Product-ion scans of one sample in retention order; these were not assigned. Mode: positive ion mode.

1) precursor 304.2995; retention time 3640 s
(58.0659, 4)
(59.0498, 1)
(91.0547, 19)
(105.0469, 1)
(111.9011, 1)
(113.0602, 2)
(212.2373, 18)
(213.2413, 3)
(218.9360, 2)
(262.9000, 2)
(280.9106, 5)
(304.2997, 100)

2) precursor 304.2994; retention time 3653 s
(57.0707, 1)
(58.0659, 5)
(68.0575, 1)
(89.0599, 1)
(91.0547, 18)
(111.1168, 1)
(113.0598, 2)
(131.0713, 1)
(156.9008, 1)
(161.9404, 1)
(200.9263, 1)
(212.2373, 18)
(213.2405, 2)
(218.9354, 1)
(252.1463, 1)
(262.8994, 2)
(280.9108, 5)
(304.2997, 100)

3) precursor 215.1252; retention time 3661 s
(53.0393, 1)
(57.0707, 2)
(80.9485, 29)
(88.0762, 1)
(90.9772, 10)
(95.0496, 2)
(111.0443, 1)
(141.0005, 11)
(142.0033, 1)
(155.0703, 2)
(158.0270, 6)
(173.0808, 3)
(213.1103, 3)
(215.1254, 100)

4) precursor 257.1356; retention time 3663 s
(55.0550, 1)
(57.0706, 1)
(71.0862, 2)
(80.9485, 1)
(98.9844, 2)
(122.9245, 2)
(140.9591, 4)
(144.1747, 5)
(168.8351, 1)
(205.1583, 1)
(219.8362, 1)
(223.1693, 1)
(230.2461, 1)
(238.8814, 8)
(251.7697, 1)
(255.1205, 3)
(255.2504, 7)
(257.1357, 100)

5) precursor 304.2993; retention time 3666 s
(58.0658, 5)
(71.0500, 1)
(89.0606, 1)
(91.0547, 18)
(113.0597, 2)
(176.1592, 1)
(212.2371, 17)
(213.2403, 1)
(218.9362, 3)
(256.8922, 2)
(262.8995, 2)
(280.9120, 5)
(301.6997, 1)
(304.2997, 100)

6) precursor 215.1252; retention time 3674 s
(57.0705, 1)
(80.9483, 27)
(88.0760, 1)
(90.9771, 10)
(95.0498, 2)
(98.9843, 1)
(111.0444, 1)
(141.0003, 10)
(142.0038, 1)
(155.0703, 2)
(158.0269, 6)
(173.0807, 2)
(213.1094, 3)
(213.1440, 1)
(215.1252, 100)

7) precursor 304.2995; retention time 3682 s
(58.0658, 5)
(59.0499, 1)
(91.0548, 18)
(92.0576, 1)
(104.1130, 1)
(113.0598, 4)
(200.9252, 2)
(212.2374, 17)
(213.2398, 1)
(218.9367, 2)
(228.0774, 1)
(256.8918, 1)
(262.9008, 2)
(280.9102, 6)
(304.2997, 100)

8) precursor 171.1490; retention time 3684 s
(67.0549, 2)
(72.0451, 15)
(83.0862, 4)
(89.0715, 44)
(90.0749, 2)
(95.0860, 1)
(107.0857, 1)
(109.1017, 4)
(125.0964, 1)
(153.0909, 3)
(171.1492, 100)

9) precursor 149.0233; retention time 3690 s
(64.9279, 3)
(65.0396, 1)
(105.9540, 2)
(107.0728, 1)
(111.0442, 1)
(121.0287, 13)
(121.0650, 2)
(123.9647, 33)
(124.9679, 3)
(146.9807, 1)
(147.0918, 1)
(149.0234, 100)

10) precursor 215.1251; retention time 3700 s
(53.0393, 1)
(57.0707, 2)
(80.9484, 25)
(88.0761, 1)
(90.9771, 8)
(95.0495, 2)
(111.0442, 1)
(141.0004, 13)
(142.0037, 1)
(155.0701, 2)
(158.0271, 9)
(173.0807, 2)
(213.1099, 3)
(215.1253, 100)

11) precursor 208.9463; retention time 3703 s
(57.0707, 5)
(59.0497, 3)
(80.9484, 7)
(82.9452, 5)
(89.0603, 20)
(133.0859, 2)
(140.9590, 100)
(141.9586, 5)
(151.1117, 3)
(162.9408, 7)
(207.0992, 2)

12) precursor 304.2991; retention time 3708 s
(57.0707, 1)
(58.0633, 1)
(58.0659, 4)
(59.0499, 1)
(91.0546, 19)
(113.0601, 2)
(200.9257, 1)
(212.2371, 18)
(213.2403, 1)
(218.9373, 1)
(238.8791, 1)
(242.9160, 1)
(256.8914, 1)
(262.8982, 2)
(280.9106, 6)
(304.2994, 100)

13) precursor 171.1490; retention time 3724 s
(72.0451, 21)
(83.0859, 4)
(89.0715, 44)
(93.0704, 2)
(107.0857, 1)
(109.1016, 2)
(125.0960, 2)
(153.0908, 3)
(171.1492, 100)

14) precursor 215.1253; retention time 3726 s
(53.0393, 1)
(57.0707, 2)
(80.9485, 35)
(88.0762, 1)
(90.9772, 11)
(95.0496, 1)
(141.0005, 9)
(155.0707, 2)
(158.0271, 6)
(173.0809, 2)
(213.1102, 2)
(213.1460, 1)
(215.1254, 100)

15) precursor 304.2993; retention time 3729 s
(58.0658, 4)
(85.0647, 1)
(90.9773, 1)
(91.0546, 21)
(103.0689, 1)
(113.0600, 2)
(200.9262, 1)
(212.2372, 19)
(213.2413, 1)
(218.9353, 1)
(242.9168, 1)
(262.9009, 2)
(280.9108, 7)
(304.2995, 100)

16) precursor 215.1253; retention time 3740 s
(53.0393, 1)
(57.0706, 2)
(77.0390, 1)
(80.9485, 32)
(88.0762, 1)
(90.9772, 11)
(95.0494, 2)
(111.0441, 1)
(141.0004, 13)
(155.0702, 3)
(158.0270, 10)
(173.0809, 3)
(213.1098, 2)
(213.1457, 1)
(215.1254, 100)

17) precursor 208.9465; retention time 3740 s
(55.0552, 2)
(57.0707, 6)
(59.0499, 3)
(67.8966, 3)
(80.9485, 5)
(82.9454, 6)
(89.0603, 23)
(101.0967, 3)
(107.0857, 2)
(121.0653, 2)
(133.0860, 3)
(140.9590, 100)
(141.9587, 3)
(149.0960, 2)
(149.1325, 3)
(151.1124, 3)
(162.9410, 9)
(207.0995, 3)

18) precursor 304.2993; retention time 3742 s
(57.0707, 1)
(58.0659, 6)
(59.0499, 1)
(89.0601, 2)
(91.0546, 16)
(113.0597, 1)
(153.1137, 1)
(200.9264, 1)
(212.2370, 19)
(213.2408, 2)
(218.9359, 1)
(256.8922, 2)
(262.8999, 1)
(270.7444, 1)
(280.9101, 6)
(281.9109, 1)
(304.2996, 100)

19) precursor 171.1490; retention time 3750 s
(72.0451, 19)
(83.0861, 3)
(89.0714, 45)
(90.0747, 1)
(107.0856, 2)
(109.1018, 5)
(153.0911, 3)
(171.1492, 100)

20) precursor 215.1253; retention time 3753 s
(53.0394, 1)
(57.0707, 2)
(80.9484, 32)
(88.0760, 1)
(90.9772, 11)
(95.0496, 2)
(111.0445, 2)
(141.0004, 12)
(142.0039, 1)
(155.0702, 3)
(158.0271, 8)
(173.0811, 3)
(213.1097, 3)
(213.1445, 1)
(215.1253, 100)

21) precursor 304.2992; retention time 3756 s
(58.0659, 5)
(59.0499, 2)
(71.0863, 1)
(91.0546, 20)
(111.1170, 1)
(113.0594, 2)
(177.0106, 1)
(178.0199, 1)
(178.9151, 1)
(200.9252, 2)
(212.2374, 19)
(213.2402, 2)
(218.9365, 2)
(256.8919, 2)
(262.8997, 4)
(280.9106, 6)
(285.7327, 1)
(304.2996, 100)

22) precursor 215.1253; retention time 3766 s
(53.0394, 1)
(57.0707, 2)
(71.0859, 1)
(80.9484, 33)
(88.0761, 1)
(90.9772, 11)
(95.0497, 2)
(111.0443, 1)
(141.0004, 13)
(142.0039, 1)
(155.0700, 2)
(158.0269, 7)
(173.0806, 2)
(213.1098, 3)
(213.1451, 1)
(215.1253, 100)

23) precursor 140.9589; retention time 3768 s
(74.0972, 2)
(80.8859, 2)
(97.0649, 2)
(116.9723, 3)
(121.0395, 12)
(139.0501, 2)
(139.0972, 2)
(140.9591, 100)

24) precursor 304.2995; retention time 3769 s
(57.0348, 1)
(57.0707, 1)
(58.0660, 6)
(59.0497, 1)
(71.8842, 1)
(91.0547, 18)
(113.0601, 2)
(125.9255, 1)
(200.9265, 1)
(212.2374, 16)
(213.2406, 1)
(218.9368, 1)
(231.1541, 1)
(256.8911, 1)
(262.9000, 1)
(280.9112, 5)
(304.2997, 100)

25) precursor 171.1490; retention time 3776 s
(69.0705, 1)
(72.0451, 18)
(83.0861, 5)
(89.0715, 43)
(95.0861, 1)
(107.0859, 1)
(109.1018, 4)
(125.0968, 2)
(135.0802, 2)
(153.0910, 2)
(171.1492, 100)

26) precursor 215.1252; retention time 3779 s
(53.0394, 1)
(57.0707, 2)
(80.9484, 31)
(88.0760, 1)
(90.9772, 11)
(95.0497, 2)
(111.0442, 1)
(141.0005, 11)
(155.0700, 2)
(158.0272, 7)
(173.0811, 2)
(213.1102, 3)
(215.1254, 100)

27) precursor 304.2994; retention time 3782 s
(57.0707, 1)
(58.0659, 5)
(59.0499, 1)
(67.8986, 1)
(89.0603, 1)
(91.0547, 17)
(113.0602, 2)
(167.8258, 1)
(200.9257, 1)
(212.2372, 19)
(213.2407, 4)
(218.9359, 2)
(242.9197, 1)
(256.8929, 1)
(262.8993, 2)
(280.9107, 7)
(285.8206, 1)
(304.2997, 100)

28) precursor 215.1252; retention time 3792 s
(53.0394, 1)
(57.0708, 2)
(71.0861, 1)
(80.9484, 34)
(88.0762, 1)
(90.9771, 12)
(95.0497, 2)
(111.0443, 1)
(141.0005, 13)
(155.0705, 3)
(158.0271, 8)
(173.0808, 2)
(213.1103, 2)
(215.1254, 100)

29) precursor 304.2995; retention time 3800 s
(57.0707, 1)
(58.0658, 6)
(59.0499, 4)
(89.0600, 1)
(91.0546, 20)
(101.0476, 1)
(113.0597, 4)
(184.9932, 1)
(200.9263, 1)
(212.2373, 19)
(213.2403, 1)
(218.9366, 2)
(236.7865, 1)
(256.8929, 2)
(256.9337, 1)
(262.8998, 2)
(280.9112, 7)
(304.2998, 100)

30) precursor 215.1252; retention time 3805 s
(53.0394, 1)
(57.0708, 2)
(80.9484, 33)
(88.0761, 1)
(90.9771, 10)
(95.0496, 2)
(111.0443, 1)
(141.0005, 12)
(155.0699, 2)
(158.0270, 6)
(173.0810, 2)
(213.1098, 3)
(215.1254, 100)

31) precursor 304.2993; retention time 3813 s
(53.0541, 1)
(58.0658, 5)
(59.0498, 1)
(68.0582, 1)
(89.0598, 1)
(91.0546, 21)
(113.0598, 2)
(163.1750, 1)
(212.2373, 20)
(213.2402, 1)
(218.9364, 3)
(248.9524, 1)
(256.8917, 1)
(262.9003, 2)
(280.9108, 7)
(301.0284, 1)
(304.2996, 100)

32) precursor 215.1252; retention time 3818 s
(57.0707, 2)
(80.9484, 30)
(88.0761, 1)
(90.9772, 9)
(95.0494, 1)
(111.0441, 1)
(141.0004, 9)
(155.0704, 2)
(158.0270, 6)
(173.0818, 1)
(213.1092, 4)
(215.1253, 100)

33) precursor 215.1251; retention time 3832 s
(53.0394, 1)
(57.0708, 2)
(78.9562, 1)
(80.9484, 36)
(88.0761, 1)
(90.9771, 13)
(95.0495, 2)
(111.0442, 1)
(141.0004, 13)
(155.0704, 2)
(158.0270, 7)
(173.0807, 2)
(213.1097, 3)
(213.1458, 1)
(215.1253, 100)

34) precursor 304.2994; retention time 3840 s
(53.0137, 1)
(58.0658, 4)
(59.0499, 2)
(62.9000, 1)
(89.0600, 1)
(91.0545, 19)
(92.0585, 1)
(113.0600, 2)
(179.8291, 1)
(200.9264, 2)
(212.2370, 15)
(213.2412, 3)
(218.9373, 1)
(242.9161, 1)
(256.8923, 1)
(262.9008, 2)
(280.9107, 5)
(304.2995, 100)

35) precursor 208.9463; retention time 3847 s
(55.0550, 4)
(57.0708, 2)
(59.0499, 5)
(80.9486, 5)
(82.9455, 2)
(89.0602, 21)
(140.9590, 100)
(141.9589, 5)
(162.9411, 7)
(207.0991, 5)
(207.1364, 2)

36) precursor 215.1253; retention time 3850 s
(53.0394, 1)
(57.0706, 2)
(71.0862, 1)
(80.9484, 36)
(88.0762, 1)
(90.9772, 12)
(95.0496, 1)
(111.0442, 1)
(141.0004, 10)
(155.0701, 2)
(158.0271, 5)
(173.0812, 2)
(213.1098, 3)
(213.1459, 1)
(215.1254, 100)

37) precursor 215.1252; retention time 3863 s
(57.0707, 2)
(80.9484, 39)
(88.0763, 1)
(90.9771, 13)
(95.0495, 1)
(111.0448, 1)
(141.0004, 10)
(142.0038, 1)
(155.0698, 3)
(158.0270, 6)
(173.0810, 2)
(213.1099, 3)
(215.1254, 100)

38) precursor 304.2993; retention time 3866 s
(58.0658, 4)
(59.0499, 2)
(71.0862, 1)
(86.9363, 1)
(91.0546, 18)
(92.0578, 1)
(113.0600, 2)
(200.9239, 3)
(212.2373, 18)
(213.2404, 2)
(241.9263, 1)
(256.8942, 1)
(262.8996, 4)
(280.9119, 7)
(304.2996, 100)

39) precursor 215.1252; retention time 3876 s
(57.0707, 2)
(80.9485, 40)
(88.0762, 1)
(90.9772, 13)
(95.0497, 1)
(111.0444, 1)
(141.0006, 10)
(155.0703, 2)
(158.0272, 6)
(173.0813, 3)
(213.1100, 3)
(213.1453, 1)
(215.1254, 100)

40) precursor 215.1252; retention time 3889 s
(57.0707, 2)
(71.0860, 1)
(80.9484, 37)
(88.0762, 1)
(90.9771, 13)
(95.0495, 1)
(111.0445, 1)
(141.0004, 10)
(155.0704, 2)
(158.0271, 5)
(173.0803, 2)
(213.1096, 3)
(215.1254, 100)

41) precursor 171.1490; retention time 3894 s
(72.0450, 18)
(83.0861, 4)
(89.0715, 44)
(109.1014, 3)
(111.0806, 1)
(125.0958, 2)
(135.0806, 2)
(153.0912, 3)
(171.1492, 100)

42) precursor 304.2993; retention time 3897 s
(58.0658, 5)
(59.0498, 1)
(91.0546, 18)
(92.0578, 1)
(111.1173, 1)
(113.0600, 2)
(190.1944, 1)
(200.9261, 1)
(212.2372, 18)
(213.2401, 1)
(214.9529, 1)
(218.9375, 1)
(220.9132, 1)
(262.8999, 2)
(280.9109, 6)
(304.2995, 100)

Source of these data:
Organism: Thalassiosira weissflogii
Acquired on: Q Exactive Plus
Material: mannose-rich polymer (slime)
Treatment: hydrogen peroxide hydrolysis (3% H2O2, 50 C, 8 h)
Data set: Cut slime Mannose partlial hydrolysis 1-10dilution LC-MS HILIC Orbitrap pos+neg MSMStop5
Tags: polysaccharide, mild acid hydrolysis, Mannose, H2O2 hydrolysis
